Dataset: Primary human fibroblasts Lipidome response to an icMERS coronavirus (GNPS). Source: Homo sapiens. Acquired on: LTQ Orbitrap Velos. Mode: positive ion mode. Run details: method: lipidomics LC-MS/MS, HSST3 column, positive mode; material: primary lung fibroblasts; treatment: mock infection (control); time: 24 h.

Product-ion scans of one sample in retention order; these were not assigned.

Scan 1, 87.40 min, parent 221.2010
```text
221.2005/100
160.9263/1
165.0542/1
192.1616/1
179.1068/1
193.1218/1
151.1222/1
```

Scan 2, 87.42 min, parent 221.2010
```text
203.1477/100
165.1765/31
179.0445/20
193.2300/19
161.1756/16
175.2262/16
194.1602/6
151.1626/6
191.1180/5
162.0918/4
124.1139/4
99.0517/3
186.1073/3
83.0348/3
```

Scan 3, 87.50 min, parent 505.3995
```text
487.4728/100
488.4651/24
496.8088/22
445.2882/21
447.3936/14
469.4908/13
417.2044/11
282.1629/11
283.1335/11
281.1632/8
431.5100/8
461.2443/6
497.4983/6
477.4949/6
```

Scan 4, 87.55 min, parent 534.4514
```text
516.4462/100
517.3942/69
474.2508/25
475.2017/20
476.3823/18
499.4180/16
498.5965/13
477.2870/12
525.7635/12
518.3165/11
461.3710/10
490.5168/9
386.3552/9
488.9165/8
```

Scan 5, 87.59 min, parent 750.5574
```text
732.6927/100
364.3045/54
390.3474/46
626.6862/41
387.2441/32
733.6293/26
184.0312/18
715.6514/16
674.6571/16
392.4194/16
609.7250/14
665.4180/12
663.4807/12
690.2753/10
```

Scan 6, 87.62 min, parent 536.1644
```text
299.0610/100
281.0504/60
415.0355/57
149.0444/41
476.8689/20
359.0275/16
344.9753/13
167.0551/12
223.0630/11
221.0836/11
417.8559/9
503.1056/9
341.0172/8
239.0940/7
```

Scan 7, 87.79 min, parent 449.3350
```text
149.0226/100
150.0253/35
109.1006/28
123.1172/27
106.8913/24
330.7390/23
382.3129/23
111.9546/21
270.9017/21
268.9971/20
97.9951/19
308.3393/18
360.8046/16
```

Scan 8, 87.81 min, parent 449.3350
```text
431.4275/100
290.2581/69
291.2095/57
141.0654/56
142.1860/47
432.1968/33
289.2164/32
391.3492/31
309.2458/28
433.2364/23
308.3275/20
389.3795/16
85.1200/16
361.3617/12
```

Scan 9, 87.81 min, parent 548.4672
```text
133.0866/100
180.0382/50
452.4615/48
105.8963/45
170.0086/42
117.0593/42
541.5657/40
```

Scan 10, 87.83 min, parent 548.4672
```text
531.3781/100
530.5482/99
475.3635/71
490.5036/17
513.3105/16
488.5086/15
504.4741/14
489.3991/12
529.6149/12
306.1985/11
464.3074/11
532.0757/11
463.2332/11
449.9666/11
```

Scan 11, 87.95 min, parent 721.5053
```text
703.7101/100
702.8885/35
595.4398/32
184.0704/31
704.7076/29
661.6804/26
677.9302/22
662.3541/19
685.5881/18
663.6062/18
686.7532/18
606.7301/15
647.5775/15
645.5891/14
```

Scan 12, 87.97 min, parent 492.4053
```text
474.4346/100
475.4146/43
447.4473/26
432.5305/20
434.3638/15
457.4362/14
433.4626/13
418.2642/11
407.3616/10
325.3948/10
431.4449/8
419.3868/8
451.0822/7
476.3142/7
```

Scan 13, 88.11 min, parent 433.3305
```text
98.9841/100
210.9494/33
208.9525/27
320.9190/7
322.9153/5
212.9470/4
433.3256/4
149.0234/2
```

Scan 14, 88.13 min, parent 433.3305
```text
320.9468/100
322.9743/83
289.1116/37
275.1160/33
415.5117/27
141.0674/24
127.1416/19
416.3839/18
321.9592/14
148.9691/12
211.0002/11
293.2456/11
319.0248/11
208.9546/11
```

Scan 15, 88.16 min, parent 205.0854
```text
187.2163/100
149.0532/72
135.1727/36
175.1628/13
164.0104/12
158.1032/11
149.8415/9
188.0366/5
195.0562/5
121.0103/3
```

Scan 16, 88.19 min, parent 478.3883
```text
419.8516/100
360.8379/36
322.9141/33
304.9024/13
263.9012/11
167.9928/9
109.1017/8
123.1168/4
95.0857/4
102.1282/4
394.7657/4
324.3111/4
311.1933/3
460.2738/3
```

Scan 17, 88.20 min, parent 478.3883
```text
460.4922/100
461.4314/66
419.3666/28
443.4147/26
459.8079/25
436.3991/15
418.3929/14
442.5131/12
433.4240/10
335.2650/9
391.4644/9
422.3507/7
293.0231/7
365.4141/7
```

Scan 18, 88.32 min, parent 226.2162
```text
166.1107/100
167.1642/97
208.1613/35
86.0685/27
100.1100/25
209.2430/17
150.1066/11
123.1135/8
167.9956/6
198.1480/4
136.1744/4
122.0362/3
152.1645/3
165.1931/3
```

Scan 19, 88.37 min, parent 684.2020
```text
359.0275/100
552.6059/89
341.0169/50
355.0685/44
149.0444/38
221.0836/31
225.0421/30
285.0087/28
239.0940/21
299.0607/18
429.0874/16
132.1379/15
400.9829/13
281.0506/10
```

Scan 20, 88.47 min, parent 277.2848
```text
146.1333/100
132.0957/34
259.1354/13
235.1764/7
203.1417/7
221.2032/5
219.0708/3
220.1529/2
151.1282/2
```

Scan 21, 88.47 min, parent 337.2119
```text
95.0854/100
109.1012/99
123.1162/68
97.1011/61
111.1168/57
221.1163/56
121.1015/55
249.1447/55
135.1175/54
179.0251/53
151.1487/52
301.2556/50
252.2344/48
304.0567/47
```

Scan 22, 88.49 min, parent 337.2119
```text
319.3072/100
301.2555/23
277.2504/19
295.1407/19
249.2203/9
253.0102/8
279.1949/8
281.2367/8
237.0185/7
238.1962/7
197.1551/7
181.1643/7
225.1782/7
263.2106/6
```

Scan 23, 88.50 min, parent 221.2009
```text
221.2006/100
160.9261/1
165.0543/1
175.1113/1
```

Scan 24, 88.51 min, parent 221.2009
```text
203.1938/100
179.2071/26
161.1902/23
175.1327/11
204.1676/9
113.0908/7
145.1579/6
109.1188/6
151.1698/5
162.1346/4
150.0115/3
164.1574/3
```

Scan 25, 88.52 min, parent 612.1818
```text
357.0668/100
355.0689/60
356.0697/42
285.0089/42
221.0835/37
149.0445/37
287.0062/35
239.0943/24
299.0613/23
402.9823/20
301.0586/19
286.0091/15
223.0802/15
283.0477/13
```

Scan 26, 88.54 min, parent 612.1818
```text
357.1090/100
355.0858/59
356.1074/34
594.6542/10
595.4843/9
579.2831/9
373.2083/7
281.1669/5
283.0912/5
371.1577/5
593.7236/4
221.0639/4
222.0869/2
578.3332/2
```

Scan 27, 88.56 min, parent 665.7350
```text
609.5032/100
647.9402/33
647.0844/27
608.6122/26
648.8292/16
553.4486/15
630.7373/13
552.5481/7
607.6783/4
610.4951/4
483.4870/3
605.6284/3
542.6628/2
311.3767/2
```

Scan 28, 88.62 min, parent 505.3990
```text
487.4157/100
417.2249/30
283.0895/28
496.9791/26
445.3900/25
488.4563/12
446.8882/10
282.0364/9
459.5176/9
431.2815/9
420.6639/8
281.1325/8
489.3150/8
447.7704/7
```

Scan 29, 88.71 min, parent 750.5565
```text
732.7368/100
626.7255/75
387.1707/59
364.4066/58
390.3303/39
663.5305/27
733.6345/23
665.0155/23
690.6942/21
563.5140/19
361.2665/17
184.0947/16
363.7307/16
676.5942/15
```

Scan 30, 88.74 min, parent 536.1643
```text
299.0614/100
281.0508/59
415.0359/56
149.0446/43
476.8694/20
359.0282/15
344.9757/14
167.0552/12
503.1062/10
221.0838/9
223.0631/9
417.8567/9
341.0172/9
239.0945/6
```

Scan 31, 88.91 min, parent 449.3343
```text
431.4947/100
291.2484/49
290.1958/49
141.0680/42
142.0844/35
432.4148/25
289.1774/20
389.3899/18
433.1944/15
309.2578/15
308.3602/15
391.2563/14
143.0880/13
413.4240/10
```

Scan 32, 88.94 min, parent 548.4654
```text
245.0344/100
120.9946/98
430.0166/95
305.1379/92
106.8884/90
133.0864/85
123.1171/81
392.3530/74
527.5569/73
525.6578/71
106.9258/70
441.8275/68
146.8923/65
206.2377/65
```

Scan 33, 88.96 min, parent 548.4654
```text
475.4014/100
530.5910/94
531.5660/94
461.3644/20
513.5355/18
489.3584/18
512.4545/17
529.7560/14
463.3504/13
471.4246/12
305.3004/12
362.4018/11
504.5074/11
385.3972/11
```

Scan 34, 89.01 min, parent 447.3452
```text
289.1382/100
141.1067/58
307.2187/25
99.1047/13
85.0988/12
431.1957/9
149.0202/4
429.4377/3
141.8856/3
```

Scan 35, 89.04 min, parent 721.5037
```text
184.0728/100
185.0768/6
173.2160/5
595.3326/5
306.2684/5
146.9812/4
486.5645/4
529.1774/4
276.8886/4
437.9064/4
408.9930/4
251.9821/4
189.0717/4
137.0567/3
```

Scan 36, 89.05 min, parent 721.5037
```text
703.7279/100
595.5159/52
702.7344/42
704.7766/40
685.4092/25
661.7972/24
686.8296/22
663.6980/22
184.0715/19
662.7639/18
675.6268/15
636.3387/13
591.6515/13
712.3854/13
```

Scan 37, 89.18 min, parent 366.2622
```text
348.3285/100
366.2664/73
349.3310/51
306.1273/16
331.3028/12
320.1833/9
235.0044/8
321.2639/6
296.1874/6
307.1461/5
281.9955/5
304.1028/5
255.2844/5
267.2276/5
```

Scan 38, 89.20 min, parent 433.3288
```text
320.9249/100
322.9229/68
289.2002/32
415.4691/29
141.1882/23
275.1314/21
416.3567/20
318.9790/15
321.9569/10
211.0348/9
293.2401/9
307.1422/8
373.2325/7
323.9469/6
```

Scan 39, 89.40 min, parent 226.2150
```text
166.1371/100
167.1848/90
208.2153/31
141.1544/19
209.2238/11
184.1748/4
191.1561/3
193.1431/3
121.9349/3
155.1855/3
210.1560/2
```

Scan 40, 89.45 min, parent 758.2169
```text
184.0728/100
299.0610/30
359.0276/18
281.0506/16
355.0689/16
415.0355/16
149.0444/14
429.0880/10
221.0835/10
341.0170/9
225.0421/8
239.0941/6
503.1053/5
167.0555/3
```

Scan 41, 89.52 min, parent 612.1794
```text
357.0665/100
355.0689/63
356.0696/41
221.0837/28
149.0444/25
285.0089/23
239.0940/18
287.0055/17
299.0610/17
301.0582/15
402.9818/15
417.0333/13
223.0803/12
286.0090/11
```

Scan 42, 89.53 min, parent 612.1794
```text
357.0904/100
355.0911/62
356.1140/41
595.4276/13
594.5277/8
579.1416/8
281.1389/5
373.1417/5
371.0986/5
221.1146/5
593.6947/5
283.1546/4
372.1515/3
357.9047/3
```

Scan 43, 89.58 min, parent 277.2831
```text
146.1070/100
132.1154/39
259.2315/17
235.1885/9
203.1200/8
221.1454/4
231.2550/3
260.2677/3
217.1419/2
```

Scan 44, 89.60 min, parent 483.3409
```text
465.4989/100
466.5078/81
423.5017/34
425.3466/30
475.0315/25
329.2480/17
447.4074/14
227.1874/14
421.9051/13
343.3636/13
451.4167/10
311.2401/10
381.3969/9
223.2291/9
```

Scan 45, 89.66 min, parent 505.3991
```text
487.4661/100
497.0705/24
488.4350/21
489.0563/16
469.4955/15
445.4028/13
459.4966/11
447.3331/11
461.5403/9
417.2116/8
343.1569/8
283.0854/8
471.2907/7
357.2150/7
```

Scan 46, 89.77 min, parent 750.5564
```text
732.7230/100
364.2600/75
626.8276/58
390.4101/54
387.4097/40
733.7399/35
691.0028/25
692.5862/17
665.6051/17
607.7920/14
731.9294/14
714.7997/14
662.8353/14
648.7365/13
```

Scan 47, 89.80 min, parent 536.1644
```text
299.0612/100
281.0506/60
415.0356/56
149.0445/42
476.8694/20
359.0278/16
344.9755/13
167.0551/12
223.0630/10
417.8565/9
221.0837/9
341.0172/9
503.1060/9
239.0942/6
```

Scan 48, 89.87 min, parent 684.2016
```text
359.0278/100
552.6059/90
341.0169/48
149.0444/46
225.0423/42
285.0092/37
221.0835/33
355.0687/28
239.0941/24
299.0615/18
132.1379/17
281.0505/13
167.0551/13
400.9841/12
```
